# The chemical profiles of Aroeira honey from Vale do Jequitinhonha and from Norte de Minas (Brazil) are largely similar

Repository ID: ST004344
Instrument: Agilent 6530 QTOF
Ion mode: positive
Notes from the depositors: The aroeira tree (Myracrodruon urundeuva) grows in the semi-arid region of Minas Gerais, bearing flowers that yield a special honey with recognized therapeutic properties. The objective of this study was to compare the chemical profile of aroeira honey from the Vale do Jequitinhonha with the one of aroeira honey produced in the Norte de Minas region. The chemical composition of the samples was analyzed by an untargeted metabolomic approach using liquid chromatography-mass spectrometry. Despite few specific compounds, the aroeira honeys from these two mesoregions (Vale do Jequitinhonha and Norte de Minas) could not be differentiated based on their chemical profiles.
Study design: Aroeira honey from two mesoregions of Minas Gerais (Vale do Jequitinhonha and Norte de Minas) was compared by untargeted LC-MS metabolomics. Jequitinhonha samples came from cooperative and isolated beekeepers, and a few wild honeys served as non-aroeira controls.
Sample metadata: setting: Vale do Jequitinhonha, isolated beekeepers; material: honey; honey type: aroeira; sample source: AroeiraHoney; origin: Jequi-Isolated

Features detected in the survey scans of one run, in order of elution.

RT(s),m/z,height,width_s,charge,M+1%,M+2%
439,174.990,1.3e3,3,-,-,-
439,150.112,9.7e2,21,-,-,-
439,395.178,8.8e2,3,-,-,-
440,123.060,2.6e3,6,-,-,-
440,122.968,1.3e3,13,-,-,-
440,222.025,1.2e3,5,-,-,-
440,137.063,1.2e3,5,-,-,-
440,313.121,9.8e2,11,-,-,-
440,117.057,3.2e3,3,-,-,-
440,111.060,2.8e3,4,-,-,-
440,166.957,9.5e2,15,-,-,-
440,136.057,9.0e2,4,-,-,-
441,142.085,1.7e3,4,-,-,-
441,365.106,1.4e3,15,-,-,-
441,108.081,1.4e3,27,-,-,-
441,111.044,1.0e3,3,-,-,-
441,129.047,9.8e2,5,-,-,-
441,143.064,1.1e3,13,-,-,-
441,228.040,8.9e2,3,-,-,-
442,185.111,1.5e3,15,-,-,-
442,103.056,1.1e3,4,-,-,-
442,216.122,9.7e2,6,-,-,-
442,120.907,9.4e2,5,-,-,-
443,509.179,1.1e3,4,-,-,-
443,311.137,1.0e3,7,-,-,-
443,128.144,3.3e3,16,-,-,-
443,244.941,2.1e3,26,-,-,-
443,247.108,1.7e3,4,-,-,-
444,124.039,1.1e3,3,-,-,-
444,273.184,1.0e3,15,-,-,-
444,328.136,9.7e2,5,-,-,-
444,104.107,9.5e2,11,-,-,-
444,334.142,2.0e3,4,-,-,-
444,145.076,1.6e3,5,-,-,-
445,279.160,1.5e3,23,-,-,-
445,134.941,8.8e2,7,-,-,-
445,391.285,1.4e3,19,-,-,-
445,173.108,1.1e3,4,-,-,-
446,135.052,1.9e3,5,-,-,-
446,140.958,1.2e3,17,-,-,-
446,135.080,9.7e2,8,-,-,-
446,136.060,8.8e2,8,-,-,-
447,303.143,9.6e2,4,-,-,-
447,321.145,9.5e2,3,-,-,-
447,190.086,2.0e3,27,-,-,-
447,258.170,2.0e3,15,1,22,-
447,102.944,9.6e2,22,-,-,-
447,193.929,9.3e2,9,-,-,-
448,149.059,2.5e3,10,-,-,-
448,161.060,1.3e3,8,-,-,-
448,395.179,9.1e2,4,-,-,-
448,216.103,3.1e3,4,-,-,-
448,154.051,2.7e3,4,-,-,-
448,222.113,1.6e3,4,-,-,-
448,141.000,1.5e3,5,-,-,-
449,152.903,2.1e3,13,-,-,-
449,393.298,1.2e3,11,-,-,-
449,158.096,1.1e3,5,-,-,-
449,253.111,9.0e2,5,-,-,-
449,319.163,1.0e3,3,-,-,-
450,138.965,1.4e3,16,-,-,-
450,174.992,1.1e3,9,-,-,-
450,111.043,8.7e2,7,-,-,-
450,328.141,8.6e2,10,-,-,-
450,322.129,2.1e3,4,-,-,-
450,130.087,1.1e3,15,-,-,-
451,120.906,1.1e3,5,-,-,-
451,240.943,3.2e3,430,-,-,-
451,107.086,1.0e3,5,-,-,-
451,303.148,9.2e2,10,-,-,-
452,141.959,1.4e3,16,-,-,-
452,310.092,1.3e3,10,-,-,-
452,322.131,1.0e3,7,-,-,-
452,164.928,9.6e2,8,-,-,-
452,146.061,2.9e3,3,-,-,-
452,351.082,1.2e3,12,-,-,-
452,126.949,9.9e2,8,-,-,-
452,194.121,9.8e2,5,-,-,-
452,114.065,8.7e2,22,-,-,-
453,313.126,1.9e3,9,-,-,-
453,317.114,9.3e2,8,-,-,-
453,185.113,1.5e3,10,-,-,-
453,120.908,9.8e2,20,-,-,-
454,373.184,3.3e3,4,-,-,-
454,322.202,1.9e3,5,-,-,-
454,441.802,1.6e3,10,-,-,-
454,193.932,1.1e3,10,-,-,-
454,309.098,3.0e3,4,-,-,-
454,367.099,2.6e3,6,-,-,-
454,374.183,1.2e3,4,-,-,-
455,445.797,1.6e3,62,-,-,-
455,501.155,1.4e3,3,-,-,-
455,310.096,1.3e3,17,-,-,-
455,166.960,1.1e3,7,-,-,-
455,207.031,1.1e3,5,-,-,-
455,121.098,1.1e3,6,-,-,-
455,236.129,9.0e2,7,-,-,-
455,122.051,8.9e2,6,-,-,-
455,365.108,1.5e3,2,-,-,-
455,414.270,1.2e3,35,-,-,-
455,170.996,1.1e3,12,-,-,-
455,162.110,1.1e3,9,-,-,-
456,109.065,1.3e3,6,-,-,-
456,265.022,1.1e3,6,-,-,-
456,122.058,1.1e3,13,-,-,-
456,140.956,9.5e2,6,-,-,-
456,502.191,1.6e3,10,1,35,-
456,216.124,1.2e3,5,-,-,-
456,234.146,1.1e3,4,-,-,-
456,164.069,9.1e2,6,-,-,-
457,167.033,1.1e3,19,-,-,-
457,176.070,9.5e2,15,-,-,-
457,153.139,3.3e3,48,-,-,-
457,245.127,9.2e2,5,-,-,-
458,105.034,1.1e3,12,-,-,-
458,202.087,1.5e3,3,-,-,-
459,138.963,9.6e2,9,-,-,-
459,280.154,1.4e3,4,-,-,-
459,147.091,1.4e3,9,-,-,-
459,136.061,1.4e3,3,-,-,-
459,126.968,1.2e3,27,-,-,-
460,441.803,1.4e3,4,-,-,-
460,291.137,1.0e3,8,-,-,-
460,124.965,9.3e2,5,-,-,-
461,107.072,2.4e3,16,-,-,-
461,262.133,1.5e3,2,-,-,-
461,127.038,1.3e3,26,-,-,-
461,393.296,1.0e3,6,-,-,-
461,193.097,9.3e2,5,-,-,-
461,281.137,8.6e2,4,-,-,-
461,122.968,1.4e3,31,-,-,-
461,140.954,1.1e3,4,-,-,-
461,208.094,9.5e2,4,-,-,-
462,351.078,1.4e3,8,-,-,-
462,294.135,3.0e3,11,-,-,-
462,150.091,1.5e3,6,-,-,-
462,441.797,1.0e3,9,-,-,-
462,247.146,1.0e3,4,-,-,-
462,140.959,9.1e2,5,-,-,-
463,165.102,3.3e3,4,-,-,-
463,316.995,9.6e2,7,-,-,-
463,389.177,9.5e2,4,-,-,-
463,162.092,9.5e2,15,-,-,-
463,178.087,8.9e2,18,-,-,-
463,382.148,1.5e3,38,-,-,-
463,195.115,9.1e2,5,-,-,-
464,105.070,3.1e3,6,-,-,-
464,264.123,1.6e3,5,-,-,-
464,196.098,1.3e3,8,-,-,-
464,166.958,1.1e3,6,-,-,-
464,138.963,1.1e3,5,-,-,-
464,312.145,2.1e3,11,-,-,-
464,194.118,1.2e3,18,-,-,-
464,109.029,9.2e2,18,-,-,-
465,239.148,1.8e3,5,-,-,-
465,175.089,8.8e2,4,-,-,-
465,162.056,2.5e3,4,-,-,-
465,311.137,1.2e3,16,-,-,-
465,135.081,1.0e3,9,-,-,-
466,360.153,1.7e3,4,-,-,-
466,144.103,1.4e3,4,-,-,-
466,208.097,1.2e3,7,-,-,-
466,360.157,1.9e3,10,-,-,-
466,162.114,1.1e3,6,-,-,-
466,141.001,9.4e2,4,-,-,-
467,529.153,3.4e3,4,1,24,-
467,146.060,1.6e3,7,-,-,-
467,150.090,9.2e2,6,-,-,-
467,309.099,2.0e3,7,-,-,-
467,273.185,1.1e3,14,-,-,-
467,223.103,9.1e2,5,-,-,-
468,247.108,2.9e3,5,-,-,-
468,127.074,1.1e3,17,-,-,-
468,353.301,9.8e2,10,-,-,-
469,363.114,9.4e2,19,-,-,-
469,264.126,1.7e3,4,-,-,-
469,120.954,1.6e3,14,-,-,-
469,138.967,1.4e3,4,-,-,-
469,201.101,1.2e3,7,-,-,-
469,334.112,1.1e3,6,-,-,-
470,277.096,9.9e2,5,-,-,-
470,170.996,1.1e3,14,-,-,-
470,193.929,1.0e3,28,-,-,-
471,175.086,1.8e3,5,-,-,-
471,158.061,1.5e3,4,-,-,-
471,137.964,1.4e3,33,-,-,-
471,253.107,1.1e3,4,-,-,-
471,151.115,1.1e3,5,-,-,-
471,289.091,1.0e3,3,-,-,-
471,461.167,9.8e2,6,-,-,-
471,175.921,8.8e2,6,-,-,-
472,157.077,3.0e3,5,-,-,-
472,138.962,9.7e2,6,-,-,-
472,319.130,2.9e3,17,-,-,-
472,126.949,1.3e3,5,-,-,-
472,265.024,1.1e3,35,-,-,-
472,303.165,9.6e2,3,-,-,-
473,337.140,3.3e3,18,-,-,-
473,130.066,3.2e3,6,-,-,-
473,122.058,1.2e3,3,-,-,-
